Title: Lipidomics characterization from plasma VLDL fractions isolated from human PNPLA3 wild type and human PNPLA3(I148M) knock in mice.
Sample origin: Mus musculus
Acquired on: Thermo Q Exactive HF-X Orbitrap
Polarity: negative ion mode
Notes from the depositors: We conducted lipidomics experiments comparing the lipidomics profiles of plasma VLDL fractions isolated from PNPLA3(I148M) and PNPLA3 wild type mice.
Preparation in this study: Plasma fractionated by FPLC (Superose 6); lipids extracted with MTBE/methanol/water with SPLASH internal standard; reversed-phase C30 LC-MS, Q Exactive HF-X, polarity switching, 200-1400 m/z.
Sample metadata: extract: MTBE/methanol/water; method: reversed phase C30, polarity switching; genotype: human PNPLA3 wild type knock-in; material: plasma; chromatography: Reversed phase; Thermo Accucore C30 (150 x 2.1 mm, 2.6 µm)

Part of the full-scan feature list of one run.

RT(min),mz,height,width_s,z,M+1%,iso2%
0.38,249.0421,3.4e5,14,-,-,-
0.81,560.8765,4.1e5,48,-,-,-
0.84,356.9012,1.7e6,48,-,-,-
0.84,350.8676,5.6e5,49,-,-,-
0.85,358.8994,7.3e5,48,-,-,-
0.85,312.9112,6.7e5,48,-,-,-
0.87,249.0487,4.0e5,14,-,-,-
0.94,346.8723,4.3e6,50,-,-,-
0.97,275.8245,2.4e6,4,-,-,-
0.97,248.8986,4.5e5,12,-,-,-
0.99,205.8396,2.4e7,4,-,-,-
0.99,207.8366,2.2e7,4,-,-,-
0.99,257.8193,1.6e7,4,-,-,-
0.99,201.8018,1.5e7,4,-,-,-
0.99,255.8225,1.5e7,4,-,-,-
0.99,209.8336,7.5e6,4,-,-,-
0.99,259.8161,6.2e6,4,-,-,-
0.99,219.8916,2.7e6,4,-,-,-
0.99,221.8887,2.5e6,4,-,-,-
0.99,273.8277,2.3e6,4,-,-,-
0.99,203.8442,1.3e6,4,-,-,-
0.99,211.8307,8.3e5,4,-,-,-
0.99,223.8858,7.7e5,4,-,-,-
0.99,277.8217,7.0e5,4,-,-,-
0.99,208.8366,4.3e5,4,-,-,-
0.99,206.8394,3.8e5,4,-,-,-
1.00,208.0647,4.1e6,5,1,7,-
1.00,297.8695,4.0e6,4,-,-,-
1.00,299.8665,3.9e6,4,-,-,-
1.00,215.8684,2.3e6,4,-,-,-
1.00,339.9165,1.7e6,4,-,-,-
1.00,341.9136,1.6e6,4,-,-,-
1.00,217.8654,1.5e6,5,-,-,-
1.00,301.8633,1.4e6,4,-,-,-
1.00,221.8516,1.3e6,4,-,-,-
1.00,223.8486,1.2e6,4,-,-,-
1.00,219.8453,1.0e6,4,-,-,-
1.00,265.8511,1.0e6,4,-,-,-
1.00,221.8423,7.0e5,4,-,-,-
1.00,343.9105,5.4e5,4,-,-,-
1.00,267.8478,4.9e5,4,-,-,-
1.00,238.9319,3.8e5,4,-,-,-
1.00,276.0525,3.6e5,4,-,-,-
1.00,229.9204,3.6e5,4,-,-,-
1.07,248.9029,5.8e5,16,-,-,-
1.09,249.0496,3.8e5,6,-,-,-
1.18,249.0460,4.7e5,10,-,-,-
1.18,242.1765,4.2e5,11,1,15,-
1.25,248.8998,4.5e5,11,-,-,-
1.29,225.0719,7.4e5,9,1,10,6
1.29,209.0946,7.3e5,9,1,9,-
1.29,536.9753,4.3e5,10,1,18,50
1.36,448.0425,4.4e5,14,1,12,-
1.39,205.8395,3.3e6,4,-,-,-
1.39,207.8366,3.0e6,4,-,-,-
1.39,215.8684,1.3e6,4,-,-,-
1.39,209.8336,9.9e5,4,-,-,-
1.39,217.8654,8.3e5,4,-,-,-
1.39,237.1262,7.4e5,9,1,14,-
1.39,275.8244,6.5e5,4,-,-,-
1.39,283.8563,4.4e5,4,-,-,-
1.40,293.1764,8.5e5,9,1,22,-
1.44,242.0825,6.7e5,7,1,17,-
1.44,248.9010,4.6e5,21,-,-,-
1.58,265.1577,3.9e5,13,-,-,-
1.60,249.0491,3.9e5,15,-,-,-
1.67,249.0444,5.0e5,6,-,-,-
1.72,297.1534,4.5e5,12,1,23,-
1.79,249.0484,4.4e5,4,-,-,-
1.82,248.9022,4.6e5,4,-,-,-
2.01,311.1691,8.7e5,15,-,-,-
2.07,231.9317,1.3e6,4,-,-,-
2.07,225.8972,4.7e5,7,-,-,-
2.07,348.8590,4.0e5,7,-,-,-
2.09,249.0499,3.5e5,7,-,-,-
2.27,538.3161,6.3e5,10,1,25,-
2.29,612.3318,1.6e6,13,1,38,9
2.35,248.8974,3.7e5,5,-,-,-
2.36,524.2791,1.7e6,12,1,31,9
2.36,325.1846,5.4e5,21,1,23,-
2.41,248.9037,4.3e5,5,-,-,-
2.42,588.3319,3.0e6,13,1,33,6
2.50,564.3316,7.4e6,11,1,31,6
2.50,249.0461,5.4e5,68,-,-,-
2.51,500.2794,1.2e6,14,1,26,5
2.57,248.8990,4.7e5,6,-,-,-
2.59,476.2791,5.0e5,10,1,26,-
2.69,248.8972,3.7e5,3,-,-,-
2.74,248.9030,5.2e5,21,-,-,-
2.84,590.3475,3.4e5,12,1,32,-
2.86,346.8723,5.6e6,316,-,-,-
3.05,249.0427,4.2e5,23,-,-,-
3.11,286.0661,5.7e5,26,1,10,-
3.12,329.1083,7.0e5,15,-,-,-
3.14,540.3317,4.3e7,11,1,29,5
3.14,357.1034,5.9e6,23,1,11,2
3.14,608.3194,6.6e5,10,1,38,-
3.15,480.3103,1.6e6,11,1,30,7
3.17,343.0875,4.1e5,23,-,-,-
3.18,315.0927,1.3e6,26,-,-,-
3.21,249.0488,4.9e5,13,-,-,-
3.26,248.9002,5.7e5,35,-,-,-
3.26,249.0420,4.3e5,10,-,-,-
3.27,231.9317,1.1e6,4,-,-,-
3.27,452.2790,1.1e6,10,1,27,-
3.27,210.8839,6.3e5,19,-,-,-
3.27,212.8818,4.5e5,6,-,-,-
3.32,573.3912,7.2e6,10,1,31,6
3.35,248.9035,5.3e5,6,-,-,-
3.35,572.3850,4.4e5,11,-,-,-
3.37,566.3473,7.3e6,11,1,31,6
3.38,356.9012,2.7e6,300,-,-,-
3.38,358.8993,1.3e6,295,-,-,-
3.47,485.3387,2.3e6,9,1,29,5
3.50,478.2946,4.3e5,10,1,26,-
3.52,312.9112,1.1e6,298,-,-,-
3.53,249.0492,4.3e5,5,-,-,-
3.58,248.8979,4.5e5,7,-,-,-
3.64,314.9094,5.1e5,295,-,-,-
3.66,348.8700,4.1e6,316,-,-,-
3.67,248.9046,4.2e5,7,-,-,-
3.73,249.0448,5.9e5,7,-,-,-
3.92,554.3472,6.0e5,12,1,30,8
3.92,249.0474,5.8e5,5,-,-,-
4.03,248.9043,4.2e5,12,-,-,-
4.12,249.0473,5.9e5,12,-,-,-
4.21,249.0426,5.9e5,14,-,-,-
4.21,248.8970,4.5e5,12,-,-,-
4.22,248.9017,5.9e5,43,-,-,-
4.34,248.9538,3.6e5,28,-,-,-
4.45,568.3629,2.1e6,13,1,33,6
4.45,248.8970,4.4e5,12,-,-,-
4.55,248.9045,4.4e5,15,-,-,-
4.71,249.0413,4.0e5,14,-,-,-
4.83,560.8765,1.3e6,278,-,-,-
4.83,350.8675,8.7e5,314,-,-,-
4.83,562.8748,5.4e5,231,-,-,-
4.85,352.2863,2.0e6,11,1,22,3
4.86,315.0927,1.3e6,22,1,11,-
4.86,249.0475,5.9e5,24,-,-,-
4.86,570.8908,4.1e5,38,1,22,-
4.86,618.8680,3.7e5,29,1,18,-
4.86,606.8493,3.6e5,29,1,19,-
4.88,568.3630,2.6e7,11,1,31,7
4.88,357.1034,5.8e6,18,1,13,2
4.88,508.3414,9.2e5,10,1,28,7
4.88,329.1084,6.9e5,14,1,11,-
4.88,636.3508,5.1e5,10,1,30,-
4.89,343.0875,3.9e5,20,-,-,-
4.98,594.3787,3.8e5,10,1,34,-
5.00,248.8974,4.3e5,14,-,-,-
5.01,249.0497,4.4e5,7,-,-,-
5.01,586.9037,4.1e5,32,-,-,-
5.03,572.8880,4.3e5,32,1,22,-
5.03,584.9066,4.2e5,27,-,-,-
5.10,480.3104,1.2e6,9,1,30,5
5.13,248.9016,6.2e5,26,-,-,-
5.16,248.9050,4.4e5,10,-,-,-
5.25,337.9064,4.1e5,387,-,-,-
5.63,248.8978,5.3e5,12,-,-,-
5.72,248.9016,6.7e5,5,-,-,-
5.72,249.0499,4.4e5,5,-,-,-
5.81,248.8981,5.4e5,6,-,-,-
5.87,248.9053,3.6e5,10,-,-,-
5.96,249.0449,6.5e5,18,-,-,-
5.97,582.3785,4.5e5,11,-,-,-
6.06,248.9007,5.8e5,6,-,-,-
6.08,249.0491,5.3e5,4,-,-,-
6.35,248.8978,5.4e5,20,-,-,-
6.48,248.9047,5.1e5,14,-,-,-
6.51,622.8618,5.0e5,20,-,-,-
6.52,249.0454,7.0e5,27,-,-,-
6.58,249.0415,4.0e5,4,-,-,-
6.61,249.0491,6.3e5,5,-,-,-
6.63,502.9034,4.9e5,27,-,-,-
6.63,588.9005,4.3e5,21,-,-,-
6.64,620.8648,6.5e5,28,1,20,-
6.64,536.9294,3.5e5,9,1,23,90
6.66,813.5994,6.0e5,7,1,50,16
6.66,584.9065,5.2e5,33,1,26,-
6.66,518.9161,4.7e5,20,1,16,64
6.66,504.9006,4.3e5,37,1,18,72
6.66,552.8773,3.7e5,28,1,17,70
6.66,656.8231,3.6e5,22,1,15,50
6.67,226.9785,7.1e5,168,-,-,-
6.67,572.8881,6.3e5,28,1,19,68
6.67,570.8908,6.0e5,24,-,-,-
6.67,586.9037,5.9e5,21,1,23,-
6.67,606.8494,5.4e5,26,-,-,-
6.67,618.8680,5.3e5,27,1,21,-
6.67,604.8521,4.3e5,25,1,19,-
6.67,654.8260,4.0e5,25,-,-,-
6.67,516.9190,3.9e5,26,1,20,-
6.67,608.8466,3.8e5,29,1,21,59
6.71,249.0437,8.1e5,26,-,-,-
6.82,249.0493,6.7e5,5,-,-,-
6.82,248.9046,6.1e5,7,-,-,-
6.82,248.9538,4.7e5,16,-,-,-
6.98,596.3946,4.3e5,9,1,28,-
7.07,249.0492,7.4e5,19,-,-,-
